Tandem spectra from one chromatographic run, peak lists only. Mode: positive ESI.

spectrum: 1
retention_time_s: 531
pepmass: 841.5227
peak_mz: [184.0727,577.5096,723.5024,782.5693,185.0733,580.5442,783.5634,656.5673,581.5443,579.5349,140.1529,204.0836,142.1224,720.4644,270.9787,186.0768,283.2782,321.9818,541.4749,784.6745,150.0845,261.0775,797.4720,814.5035,825.6779,602.5349,721.5025,820.6819,192.0544,660.5776,839.6680,702.6562,779.5767,47.0436,841.5173,86.0987]
ab: [100,19,18,18,17,16,13,12,12,11,11,11,10,10,10,10,10,9,9,9,9,9,9,9,9,9,9,9,8,8,8,8,8,8,8,8]

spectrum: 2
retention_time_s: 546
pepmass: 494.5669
peak_mz: [494.5672,162.0520,333.1413,337.1771,175.1304,230.0908,184.0702,163.0024,419.2516,257.0205,210.0955,256.3008,335.2672,286.3207,242.8425,284.2927,441.8110,283.1677,307.1052,458.2011,490.9955,488.0137,242.2760]
ab: [100,12,11,11,11,10,10,9,9,9,9,9,8,8,7,7,7,6,6,6,6,6,5]

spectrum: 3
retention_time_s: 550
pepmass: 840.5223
peak_mz: [184.0731,577.5208,782.5657,783.5635,578.5309,724.4926,579.5900,184.1042,349.0404,286.9838,554.2417,656.6135,655.5656,180.1537,305.9827,146.9787,702.6636,163.1471,204.0922,585.4335,185.0760,274.9097,579.5266,492.2253,740.5331,779.5876,836.6083,173.1578,227.9070,558.3112,710.5080,694.5230,810.5767,837.6786,104.1053,262.0418]
ab: [100,23,17,15,12,12,11,9,9,9,9,8,8,8,8,8,7,7,7,7,7,7,7,7,7,7,7,7,7,7,7,6,6,6,6,6]

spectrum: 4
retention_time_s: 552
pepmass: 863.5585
peak_mz: [184.0734,606.5427,603.5293,605.5479,604.5303,283.9891,236.2466,283.0215,115.0730,675.6459,102.0911,185.0722,146.9811,631.5074,723.4955,760.5984,155.0095,314.1190,474.7341,339.0195,557.7103,184.1107,579.5302,589.5291,268.0027,282.2887,125.0000,342.3142,601.5253,267.2677,674.6144,676.6389,738.5549,623.4905,263.2371,411.4008]
ab: [100,52,48,38,37,36,30,27,27,26,25,23,23,23,22,22,21,21,20,20,20,19,19,19,18,18,18,18,18,17,17,17,17,17,17,17]

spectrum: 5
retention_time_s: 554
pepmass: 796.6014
peak_mz: [184.0721,146.9804,653.5411,657.5753,185.0750,655.5673,157.1677,655.5093,502.3145,130.0938,201.1232,750.4932,783.6018,782.5589,207.2157,511.3587,96.0880,124.9987,738.4417,195.0023,735.4919,389.4067,625.5176,613.4730,613.5064,736.5200,614.5493,782.0378,358.3003,463.3707,630.5639,748.4742,178.0867,182.0800,304.0199,733.5074]
ab: [100,17,16,13,12,10,9,9,9,9,8,8,8,8,7,7,7,7,7,7,7,7,7,6,6,6,6,6,6,6,6,6,6,6,6,6]

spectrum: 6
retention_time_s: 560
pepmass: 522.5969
peak_mz: [522.5980,303.1090,363.1706,184.0703,109.0945,98.9837,289.1736,478.8099,347.1492,259.1188,121.0731,283.2783,307.1473,271.3193,324.3118,448.2946,407.3229,425.3877,507.4600,167.0628,340.3605,380.1850,520.5336,474.3229,239.0444,270.3183]
ab: [100,9,8,8,8,8,8,8,7,7,7,7,6,6,6,6,6,6,6,5,5,5,5,5,4,4]

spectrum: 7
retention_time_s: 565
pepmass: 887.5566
peak_mz: [283.0188,305.9820,341.3015,627.5338,285.0188,762.4901,339.3126,597.4714,628.5287,97.1001,283.9948,603.5311,606.5428,843.9886,884.6426,604.5180,269.2279,190.1173,125.0045,342.3071,361.2829,703.7427,764.4825,161.1350,185.0733,193.1249,219.9326,704.6869,184.0727,467.3613,607.5373,846.4158,571.2603,596.1554,719.4808,317.0679]
ab: [100,34,34,27,26,25,24,23,23,22,21,21,21,20,20,19,19,19,18,18,18,18,18,17,17,16,16,16,16,16,16,16,16,16,16,15]

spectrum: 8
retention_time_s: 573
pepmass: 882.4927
peak_mz: [882.4954,305.9802,184.0736,604.5376,523.4630,82.0705,323.0173,880.7176,176.0869,603.5331,605.5698,104.1100,306.9793,628.5590,284.2863,761.6381,207.9958,290.2192,753.6060,810.5975,741.5511,146.9826,175.1096,117.0884,307.9799,699.6075,216.1812,283.0223,605.5526,184.1000,237.1979,341.3046,589.5101,618.5422,813.5877,606.5523]
ab: [100,75,29,28,26,24,24,23,23,21,20,20,19,19,18,18,18,18,18,18,17,17,17,17,17,17,16,16,16,16,16,16,16,16,16,15]

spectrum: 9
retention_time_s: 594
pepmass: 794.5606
peak_mz: [184.0728,605.5487,725.5562,146.9826,726.5530,185.0749,542.4874,543.4915,208.0029,666.4874,96.0820,192.0734,727.5630,794.5707,120.9679,654.5488,158.1259,653.5484,160.1923,738.4458,135.1109,589.5283,651.5140,128.0969,408.2133,452.1320,794.5602,78.0648,649.5298,164.0115,749.5153,549.5107,667.4828,675.6281,381.7751,162.9540]
ab: [100,45,36,27,26,22,21,19,18,18,17,17,17,17,16,16,15,15,14,14,14,14,14,14,14,14,14,13,13,13,13,13,13,13,13,12]

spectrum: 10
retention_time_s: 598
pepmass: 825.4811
peak_mz: [184.0725,305.9788,630.6174,825.4860,306.9815,206.0533,264.2697,725.5523,303.9881,648.4892,767.5864,632.6517,619.6396,122.0703,763.4868,163.1598,247.2422,307.9776,186.0768,631.6234,192.2197,571.4118,447.1208,642.5592,185.0693,684.5845,86.0934,162.9593,408.3904,463.3686,626.4671,823.5807,708.4378,648.6989,709.5652,764.3906]
ab: [100,45,26,19,19,15,13,13,12,12,11,10,9,9,9,9,9,9,9,9,8,8,8,8,8,8,8,8,8,7,7,7,7,7,7,7]

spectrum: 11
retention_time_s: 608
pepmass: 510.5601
peak_mz: [508.5759,510.5671,254.2834,286.3104,133.0325,217.0674,284.2943,211.2032,508.6779,252.8720,256.2899,149.0196,172.0425,256.2561,459.6870,67.9034,284.3327,381.8023,89.0564,226.8890,507.9653,424.1907,507.3203,479.0441,489.4328,299.2930,282.3118,392.0427,258.2711,184.8881,361.2066,409.3427,176.0734,341.1746,321.8245,416.3178]
ab: [100,49,36,18,16,16,16,15,15,14,13,12,12,12,12,12,12,12,11,11,11,11,11,11,11,11,10,10,10,10,10,10,9,9,8,8]

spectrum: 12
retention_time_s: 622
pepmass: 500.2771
peak_mz: [500.2775,432.0759,497.5531,255.2900,176.0710,448.0378,267.1768,287.9141,402.2038,133.0878,244.3039,368.1767,87.0457,340.7346,309.1747,270.2365,286.3175,452.3483,207.2128,249.1624,442.4216,226.9448,249.0651,435.3339,497.5143,496.6678,323.8644,497.1641,255.2392,478.8228,459.1679,498.5684,252.8755,406.7453,147.0101,317.0465]
ab: [100,65,62,59,52,52,48,46,43,42,42,41,40,40,38,37,37,37,36,36,36,35,35,33,32,31,31,31,29,28,27,27,26,26,25,25]

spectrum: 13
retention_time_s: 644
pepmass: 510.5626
peak_mz: [508.5802,510.5596,254.2845,258.2840,492.5575,83.0820,286.3192,310.8018,190.0183,381.3171,377.2870,282.3135,85.1018,481.0259,268.2857,284.8224,206.8836,477.8312,493.5604,257.2659,266.2805,363.7917,471.3442,421.2605,197.0896,409.3388,256.3039,261.0098,320.1473,219.1754,469.2534,112.1216,176.0603,243.1214,494.5580,507.4056]
ab: [100,70,27,18,17,16,14,13,11,11,11,10,10,10,10,10,10,10,9,9,9,9,9,9,9,9,9,9,9,8,8,8,8,8,8,8]

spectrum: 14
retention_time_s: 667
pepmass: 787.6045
peak_mz: [184.0728,787.6007,146.9841,101.0970,98.9835,46.9576,195.0079,101.0711,192.1175,95.0830]
ab: [100,11,7,5,5,4,4,4,4,4]

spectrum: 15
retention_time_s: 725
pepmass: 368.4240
peak_mz: [368.4252,324.3254,213.1144,324.3797,325.3261,162.0547,180.0924,90.9746,172.0819,179.0828,101.0692,195.9695,133.9882,213.1377,184.2078,231.0629,161.0945,216.1519,105.0018,164.0829,204.1282,266.1154,229.1180,240.1243,267.9767,326.3482]
ab: [100,60,25,18,15,14,14,13,13,13,12,12,11,11,11,11,11,11,10,9,9,8,8,8,8,6]

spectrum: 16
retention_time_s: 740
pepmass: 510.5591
peak_mz: [510.5607,508.5832,282.2832,254.2443,254.2790,282.3157,437.9136,248.1594,255.2879,343.0467,82.9408,366.6529,255.2578,283.2996,97.0981,140.9000,378.0525,226.2179,256.2693,426.7993,492.5595,176.0632,282.0986,381.3565,272.2829,493.5478,256.2968,273.1758,153.9250,206.0470,353.6723,361.1771,472.4110,507.5676,286.3043,258.2780]
ab: [100,44,24,18,17,14,13,12,12,12,10,10,10,10,10,10,10,10,9,9,9,9,9,9,8,8,8,8,8,8,8,8,8,8,8,7]

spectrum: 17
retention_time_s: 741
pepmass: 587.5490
peak_mz: [587.5477,584.6021,176.0683,80.9488,129.1387,278.9788,247.0957,195.0328,342.8993,243.2301,585.6012,158.9571,243.0627,90.9765,312.1493,89.0490,252.9925,317.0677,455.5035,148.9907,572.5198,226.9478,445.2148,295.8917,313.9887,387.0449,162.9949,148.0362,216.9212,541.4103,340.1661,449.9501,156.9833,323.1958,519.2643,572.5768]
ab: [100,26,21,20,19,18,18,17,17,17,17,16,16,16,16,15,15,15,15,15,15,14,14,14,14,13,13,13,12,12,11,11,10,10,10,10]

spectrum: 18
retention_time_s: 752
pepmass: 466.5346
peak_mz: [466.5360,190.0185,272.2926,281.9348,368.4208,399.4577,242.2421,147.0174,439.8289,463.3645,268.2957,242.2917,447.2051,162.0429,200.1967,176.0575,184.0730,256.2564,200.9541,224.2368,298.9667,401.3749,162.9974,344.2215,134.0204,325.1176,296.2884,459.9604,366.1313,235.8923,234.0975,398.2072,401.1440,106.0759,349.1148,133.0212]
ab: [100,6,6,5,5,5,5,4,4,4,4,4,4,4,4,4,4,4,4,4,3,3,3,3,3,3,3,3,3,3,3,3,3,3,3,2]

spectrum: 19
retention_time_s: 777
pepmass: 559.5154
peak_mz: [559.5157,162.0496,406.9937,393.2050,226.9627,98.1016,176.0603,230.9843,158.9584,270.2822,217.9177,252.9608,407.1982,370.9547,501.1209,449.1112,557.5788,264.0375,379.0615,475.4012,534.3473,162.9999,516.3059,296.0010,119.9993,359.0492,388.0779,185.1100,249.8750,376.2493,436.9860,540.2036,444.4516,355.1389,284.3062,355.0677]
ab: [100,27,19,18,17,17,17,16,15,15,14,14,14,14,14,14,13,12,12,12,12,12,12,11,11,11,11,10,10,10,10,10,10,9,9,9]

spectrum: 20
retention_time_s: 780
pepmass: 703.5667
peak_mz: [184.0732,226.9519,563.5009,194.9993,194.1288,560.4786,144.0007,86.0950,649.0056,264.2701,461.4721,162.0496,178.1741,553.3203,700.5027,124.9355,174.9464,701.5486,255.1501,104.0080,176.0577,194.0014,509.4522,233.0220,578.0884,133.0795,559.5002,593.4545,328.8270,537.4821,311.2892,339.2863,591.4949,700.6255,475.2842,516.8391]
ab: [100,29,25,24,18,18,17,16,16,15,15,15,15,15,15,14,14,14,13,13,13,13,13,13,13,12,12,12,12,11,11,11,11,11,11,11]

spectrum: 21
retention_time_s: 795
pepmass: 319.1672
peak_mz: [319.1656,237.1147,213.1125,220.0858,189.0879,189.1153,197.0869,109.9828,136.0578,158.0735,184.8883,216.1489,263.1212,202.0291,213.0883,112.8933,186.1283,261.1126,184.0783,200.1067,250.1359,264.1247,235.0961,55.9500,198.0935,240.0966,259.1346,278.1408,317.1101,223.0565,243.0843,133.0372,239.1119,273.8660,292.1151,302.1454]
ab: [100,26,23,16,15,14,13,13,13,12,11,11,11,11,11,10,10,10,10,10,9,9,9,9,9,9,9,9,9,8,8,8,8,8,8,8]

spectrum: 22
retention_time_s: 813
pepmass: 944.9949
peak_mz: [944.9882,659.9850,868.6158,454.8502,501.1432,892.7069,281.1476,240.0072,336.8123,785.5712,305.9015,522.8124,383.2451,289.9244,552.8340,243.9250,230.8846,254.8962,659.2346,304.9373,360.8444,604.3513,282.8868,824.1763,266.9168,344.9119,820.0783,814.1121,692.7169,899.1268,500.3069,660.6184,834.5666,869.7645,659.3060,748.7294]
ab: [100,87,65,62,59,59,53,52,52,50,49,48,47,45,45,44,43,43,43,42,42,42,41,41,40,40,40,39,38,37,36,36,36,36,35,35]

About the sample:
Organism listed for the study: Homo sapiens
MS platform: maXis
Preparation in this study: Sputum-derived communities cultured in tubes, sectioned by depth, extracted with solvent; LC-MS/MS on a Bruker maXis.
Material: sputum culture section
Treatment: tobramycin
Dataset: 3D WinCF Tubes
Accession: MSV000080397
